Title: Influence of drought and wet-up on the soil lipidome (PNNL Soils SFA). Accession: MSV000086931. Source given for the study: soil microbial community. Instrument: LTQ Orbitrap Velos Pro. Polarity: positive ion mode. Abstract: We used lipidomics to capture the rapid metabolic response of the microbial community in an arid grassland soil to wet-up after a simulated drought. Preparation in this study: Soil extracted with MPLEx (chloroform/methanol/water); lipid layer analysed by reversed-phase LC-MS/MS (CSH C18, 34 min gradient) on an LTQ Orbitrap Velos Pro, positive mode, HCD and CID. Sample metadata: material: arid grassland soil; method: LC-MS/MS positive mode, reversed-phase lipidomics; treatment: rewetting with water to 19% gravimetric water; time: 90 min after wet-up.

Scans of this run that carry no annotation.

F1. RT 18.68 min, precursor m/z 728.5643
104.1065 49
168.0777 59
184.0727 999
569.5115 70
587.5183 72

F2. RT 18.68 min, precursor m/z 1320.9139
421.2491 91
906.7405 86
907.6511 92
1007.6980 91
1039.1586 118
1071.8524 94
1159.5411 94
1214.9401 97
1222.1979 85
1302.9286 999

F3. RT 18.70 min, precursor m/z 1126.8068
592.4738 49
625.4279 50
643.4362 479
661.4572 999
1108.8767 182

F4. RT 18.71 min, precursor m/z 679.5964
184.0269 50
338.2724 999
339.2632 83
356.2982 47
366.3225 144
397.3595 210
524.5179 52
620.6732 56
660.7591 71
661.6667 253

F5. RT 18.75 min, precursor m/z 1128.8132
643.4314 255
644.4111 514
645.3793 338
661.4187 539
662.4332 999
663.3967 771
676.4182 108
677.4960 118
963.8336 62
1110.8077 579

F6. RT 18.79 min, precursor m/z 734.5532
184.0730 999
185.0765 186
259.2415 117
276.2680 985
278.2470 192
294.2784 109
508.4869 144
524.4808 118
536.4811 267
554.4922 140

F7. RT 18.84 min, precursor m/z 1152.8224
606.3339 42
639.4398 72
643.4049 360
657.4215 516
661.3834 620
675.4125 999
987.8598 65
1134.8246 373

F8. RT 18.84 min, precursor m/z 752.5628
184.0309 546
466.2925 146
526.3732 78
611.6017 651
639.6461 110
694.7330 106
716.6631 83
733.6370 141
734.6593 999
735.6719 107

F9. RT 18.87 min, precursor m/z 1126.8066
321.1281 54
326.7341 52
535.4436 59
594.2852 55
620.5291 124
643.3824 108
947.8879 60
970.3812 52
1045.6176 54
1126.8047 999

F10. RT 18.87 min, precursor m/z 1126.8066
625.4883 54
643.3896 440
657.4398 171
661.4401 999
675.4175 399
1108.8081 294

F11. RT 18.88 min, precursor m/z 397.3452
135.1734 69
149.1149 75
163.0931 247
175.0009 83
177.1335 137
191.1425 87
261.2491 999
275.2577 65
339.2997 87
379.3578 300

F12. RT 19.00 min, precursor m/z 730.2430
237.0391 135
575.5732 117
680.4982 109
681.1982 999

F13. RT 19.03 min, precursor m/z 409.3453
133.0355 300
173.1214 199
189.1179 501
269.1302 442
271.1741 633
273.1990 808
311.2275 288
325.3468 545
351.2864 316
391.3376 999

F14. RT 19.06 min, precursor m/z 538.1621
147.0653 380
149.0445 444
281.0504 838
282.0508 377
283.0476 999
299.0608 317
301.0583 351
328.9629 207
343.0145 173
417.0340 575

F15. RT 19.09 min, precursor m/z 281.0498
134.9784 152
181.1687 78
193.1908 140
201.0884 185
221.2289 149
225.0879 205
237.0139 83
261.2836 93
263.2826 999
265.1123 400

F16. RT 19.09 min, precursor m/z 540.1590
147.0652 257
149.0445 308
151.0412 245
281.0505 273
282.0507 277
283.0474 999
284.0480 330
285.0445 419
301.0578 388
419.0314 533

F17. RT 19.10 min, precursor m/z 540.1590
282.9879 100
284.9916 48
507.1099 389
523.0649 999

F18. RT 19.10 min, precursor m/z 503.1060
147.0653 540
149.0445 654
221.0838 257
281.0502 999
299.0610 378
326.9649 386
341.0171 267
344.9753 238
359.0274 89
415.0356 453

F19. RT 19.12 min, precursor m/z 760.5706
184.0728 999
185.0764 237
186.0770 94
498.3770 55

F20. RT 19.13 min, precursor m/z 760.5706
184.0446 999
185.0128 263
186.0186 94
480.4152 136
496.4135 80
498.3995 402
499.4778 122
500.5815 69
742.6771 99

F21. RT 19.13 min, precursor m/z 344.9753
109.0162 289
207.1062 222
229.1328 299
269.1872 225
275.2953 198
299.2536 219
303.1918 223
309.2430 237
326.3185 553
327.1813 999

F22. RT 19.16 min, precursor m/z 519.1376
280.9915 507
299.0585 92
500.5899 78
501.4957 47
503.1155 999

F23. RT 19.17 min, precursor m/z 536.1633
147.0654 232
149.0446 285
221.0841 122
223.0631 87
281.0504 999
299.0611 389
326.9652 139
341.0173 153
344.9757 85
415.0358 410

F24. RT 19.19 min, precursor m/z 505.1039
147.0652 765
149.0444 999
221.0839 293
281.0501 789
282.0506 302
283.0474 939
299.0605 334
328.9624 530
343.0146 293
417.0341 535

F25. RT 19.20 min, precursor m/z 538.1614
147.0653 353
149.0445 453
281.0504 837
282.0506 381
283.0476 999
299.0608 301
301.0580 357
328.9621 186
343.0146 213
417.0338 723

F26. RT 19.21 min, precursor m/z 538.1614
281.0287 78
283.0368 112
505.1615 387
520.1542 48
521.1740 999

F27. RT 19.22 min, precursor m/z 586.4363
418.2497 113
474.3117 999
530.3743 489
586.4373 77

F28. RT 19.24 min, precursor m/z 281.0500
125.0859 347
137.1826 190
150.1656 154
157.1191 188
198.0867 160
235.0487 179
245.2565 705
263.2399 999
264.2466 387
264.9713 294

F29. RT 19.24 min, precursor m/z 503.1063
147.0653 548
149.0445 667
221.0839 269
281.0504 999
299.0610 374
326.9650 389
341.0169 263
344.9758 234
359.0272 94
415.0356 481

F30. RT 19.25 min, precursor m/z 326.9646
129.0973 92
173.1546 136
175.1616 167
208.2166 119
217.2020 178
229.1848 119
243.2648 151
271.2141 162
298.2623 440
309.1012 999
